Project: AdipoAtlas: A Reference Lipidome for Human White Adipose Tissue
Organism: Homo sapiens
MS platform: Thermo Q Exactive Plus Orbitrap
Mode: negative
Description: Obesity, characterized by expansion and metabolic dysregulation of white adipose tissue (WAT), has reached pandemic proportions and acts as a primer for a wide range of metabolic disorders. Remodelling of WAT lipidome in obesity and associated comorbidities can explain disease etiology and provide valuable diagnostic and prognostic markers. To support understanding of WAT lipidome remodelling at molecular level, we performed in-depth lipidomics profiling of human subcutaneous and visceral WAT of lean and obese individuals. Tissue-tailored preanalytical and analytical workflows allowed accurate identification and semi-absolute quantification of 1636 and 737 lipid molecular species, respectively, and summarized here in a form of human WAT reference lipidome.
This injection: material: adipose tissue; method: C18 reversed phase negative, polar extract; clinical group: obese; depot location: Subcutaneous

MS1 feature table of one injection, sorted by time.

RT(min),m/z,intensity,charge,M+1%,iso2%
15.85,402.885,6.5e4,-,-,-
15.85,591.348,6.0e4,1,43,-
15.85,115.021,4.7e4,-,-,-
15.86,178.978,3.6e5,-,-,-
15.86,136.862,2.2e5,-,-,-
15.86,105.017,9.3e4,-,-,-
15.87,116.921,9.0e4,-,-,-
15.89,159.975,1.1e5,-,-,-
15.89,518.390,9.1e4,-,-,-
15.89,625.449,5.9e4,-,-,-
15.89,104.021,4.4e4,-,-,-
15.90,519.386,3.6e5,1,32,6
15.90,801.549,1.6e5,1,29,-
15.90,101.934,6.4e4,-,-,-
15.91,160.935,9.4e4,-,-,-
15.91,204.124,6.0e4,-,-,-
15.92,116.928,1.4e5,-,-,-
15.92,869.536,3.8e4,-,-,-
15.92,936.519,3.6e4,-,-,-
15.92,138.860,1.5e5,-,-,-
15.92,1068.668,1.3e5,1,56,25
15.92,586.505,1.2e5,1,46,-
15.92,576.476,3.9e4,1,42,-
15.93,158.975,9.0e5,-,-,-
15.93,136.863,7.5e5,-,-,-
15.93,100.933,4.9e5,-,-,-
15.98,1136.655,3.9e4,-,-,-
16.01,870.504,4.9e4,1,35,-
16.01,938.492,4.6e4,-,-,-
16.01,866.492,3.7e4,1,46,-
16.02,808.533,4.8e5,1,44,10
16.02,876.521,2.3e5,1,43,12
16.02,100.904,1.5e5,-,-,-
16.02,944.508,1.4e5,1,38,14
16.02,622.466,7.9e4,1,52,-
16.02,1012.496,5.8e4,-,-,-
16.05,544.450,7.3e5,1,32,28
16.05,165.979,1.1e5,-,-,-
16.05,156.981,5.0e4,-,-,-
16.05,798.505,4.7e4,-,-,-
16.05,138.869,3.7e4,-,-,-
16.06,295.954,3.8e4,-,-,-
16.07,188.894,4.7e4,-,-,-
16.08,180.973,6.4e5,-,-,-
16.08,157.012,1.5e5,-,-,-
16.08,136.872,9.8e4,-,-,-
16.08,178.865,3.6e4,-,-,-
16.09,134.865,1.2e6,-,-,-
16.09,226.966,1.0e6,1,4,14
16.09,108.935,2.4e5,-,-,-
16.09,159.979,2.2e5,-,-,-
16.09,227.967,1.2e5,-,-,-
16.09,144.904,7.0e4,-,-,-
16.09,265.148,6.9e4,-,-,-
16.09,720.497,6.4e4,-,-,-
16.09,445.368,6.1e4,-,-,-
16.09,146.901,6.0e4,-,-,-
16.09,114.990,4.8e4,-,-,-
16.09,190.891,4.6e4,-,-,-
16.10,570.466,1.1e6,1,47,10
16.10,139.007,3.3e5,-,-,-
16.10,739.540,2.6e5,-,-,-
16.10,788.545,1.9e5,1,45,-
16.10,776.523,1.9e5,1,52,15
16.10,598.488,1.8e5,-,-,-
16.10,788.523,1.6e5,1,48,-
16.10,722.506,1.5e5,1,28,-
16.10,451.291,1.4e5,1,18,-
16.10,573.466,1.2e5,-,-,-
16.10,784.550,1.1e5,-,-,-
16.10,514.275,1.0e5,-,-,-
16.10,663.536,9.5e4,1,52,-
16.10,841.520,7.3e4,1,63,-
16.10,810.527,6.3e4,1,50,-
16.10,597.304,5.7e4,-,-,-
16.10,333.898,5.5e4,-,-,-
16.10,189.008,5.3e4,-,-,-
16.10,156.929,4.7e4,-,-,-
16.10,814.539,4.4e4,-,-,-
16.10,575.356,3.9e4,-,-,-
16.10,311.169,3.7e4,-,-,-
16.10,325.184,3.7e4,-,-,-
16.10,102.911,3.7e4,-,-,-
16.11,249.978,1.3e5,-,-,-
16.11,178.949,9.8e4,-,-,-
16.11,802.538,7.8e4,1,61,-
16.11,749.525,7.6e4,-,-,-
16.11,190.928,7.0e4,-,-,-
16.11,836.544,5.4e4,1,53,-
16.11,124.991,5.1e4,-,-,-
16.11,756.518,5.0e4,-,-,-
16.11,309.174,3.9e4,-,-,-
16.11,154.923,3.8e4,-,-,-
16.11,508.472,3.6e4,-,-,-
16.12,114.988,1.1e5,-,-,-
16.12,198.922,6.2e4,-,-,-
16.12,1013.498,3.8e4,-,-,-
16.12,112.983,3.8e4,-,-,-
16.12,172.023,3.6e4,-,-,-
16.12,721.502,4.0e5,-,-,-
16.12,572.463,3.5e5,-,-,-
16.12,139.007,3.2e5,-,-,-
16.12,547.322,1.5e5,-,-,-
16.12,113.989,1.3e5,-,-,-
16.12,130.983,1.0e5,-,-,-
16.12,785.553,4.7e4,-,-,-
16.12,974.603,3.7e4,1,60,-
16.13,146.938,5.5e4,-,-,-
16.13,112.940,4.0e4,-,-,-
16.14,110.934,1.2e5,-,-,-
16.14,154.933,7.7e4,-,-,-
16.15,117.000,1.1e5,-,-,-
16.15,152.925,7.4e4,-,-,-
16.15,146.923,4.0e4,-,-,-
16.15,200.919,3.7e4,-,-,-
16.16,530.353,7.7e4,-,-,-
16.16,599.491,3.6e4,-,-,-
16.17,747.519,5.5e5,1,46,-
16.17,597.485,4.7e5,-,-,-
16.17,737.537,4.1e5,1,44,-
16.17,531.349,3.1e5,1,34,-
16.17,906.616,2.5e5,1,49,-
16.17,851.563,2.3e5,1,33,-
16.17,687.541,2.2e5,-,-,-
16.17,760.558,2.0e5,-,-,-
16.17,534.487,1.5e5,1,36,-
16.17,648.482,1.1e5,1,37,-
16.17,128.035,8.6e4,-,-,-
16.17,876.576,6.7e4,1,47,-
16.17,751.562,6.1e4,-,-,-
16.17,806.533,5.6e4,-,-,-
16.17,548.325,5.2e4,-,-,-
16.17,707.487,5.1e4,1,41,-
16.17,918.547,5.0e4,-,-,-
16.17,545.346,4.2e4,-,-,-
16.17,694.472,4.0e4,-,-,-
16.18,606.491,8.0e4,-,-,-
16.18,799.527,6.2e4,-,-,-
16.18,110.943,5.8e4,-,-,-
16.18,108.935,2.2e5,-,-,-
16.20,850.560,5.1e5,-,-,-
16.20,178.978,2.1e5,-,-,-
16.20,583.504,1.5e5,1,10,-
16.20,688.544,1.1e5,1,27,-
16.20,584.489,7.3e4,-,-,-
16.20,528.463,6.4e4,-,-,-
16.20,580.519,6.0e4,-,-,-
16.20,786.529,5.3e4,1,47,-
16.20,908.622,5.1e4,-,-,-
16.20,782.534,5.1e4,-,-,-
16.20,752.525,4.2e4,-,-,-
16.20,209.095,3.8e4,-,-,-
16.20,473.363,3.5e4,-,-,-
16.21,761.561,9.0e4,1,27,-
16.22,580.475,4.9e4,-,-,-
16.23,750.575,2.0e5,-,-,-
16.23,747.530,3.6e4,-,-,-
16.24,100.933,3.4e5,-,-,-
16.24,1450.132,1.0e5,-,-,-
16.26,115.920,4.4e5,-,-,-
16.26,750.507,2.1e5,-,-,-
16.26,788.553,1.5e5,-,-,-
16.27,818.534,7.7e4,1,43,-
16.29,749.572,1.1e6,-,-,-
16.29,100.905,2.3e5,-,-,-
16.29,108.935,2.1e5,-,-,-
16.29,751.511,9.4e4,-,-,-
16.29,606.510,7.7e4,1,43,-
16.29,254.990,3.7e4,-,-,-
16.30,815.553,1.2e6,1,45,11
16.30,134.865,9.3e5,-,-,-
16.30,790.539,4.1e5,1,47,12
16.30,115.921,4.0e5,-,-,-
16.30,178.978,2.9e5,-,-,-
16.30,809.553,1.3e5,1,27,-
16.30,1451.135,1.1e5,1,41,-
16.30,519.366,6.1e4,1,24,-
16.30,659.513,4.4e4,-,-,-
16.30,876.537,3.8e4,-,-,-
16.30,831.527,3.5e4,-,-,-
16.33,781.631,5.7e4,-,-,-
16.33,878.526,4.1e4,-,-,-
16.34,783.641,6.3e5,-,-,-
16.34,883.540,3.0e5,1,53,-
16.34,808.550,2.3e5,-,-,-
16.34,850.625,2.1e5,-,-,-
16.34,834.566,6.7e4,-,-,-
16.34,805.524,5.3e4,-,-,-
16.34,832.511,4.9e4,1,61,-
16.34,945.510,4.4e4,1,62,-
16.34,952.531,4.3e4,-,-,-
16.37,206.972,2.9e5,-,-,-
16.37,722.613,3.8e4,1,39,-
16.37,918.612,5.1e4,1,77,-
16.38,784.644,1.5e5,1,22,-
16.38,951.527,9.9e4,-,-,-
16.38,851.628,9.8e4,1,27,-
16.38,861.548,5.6e4,1,48,24
16.39,134.865,7.2e5,-,-,-
16.40,762.508,7.0e4,1,52,-
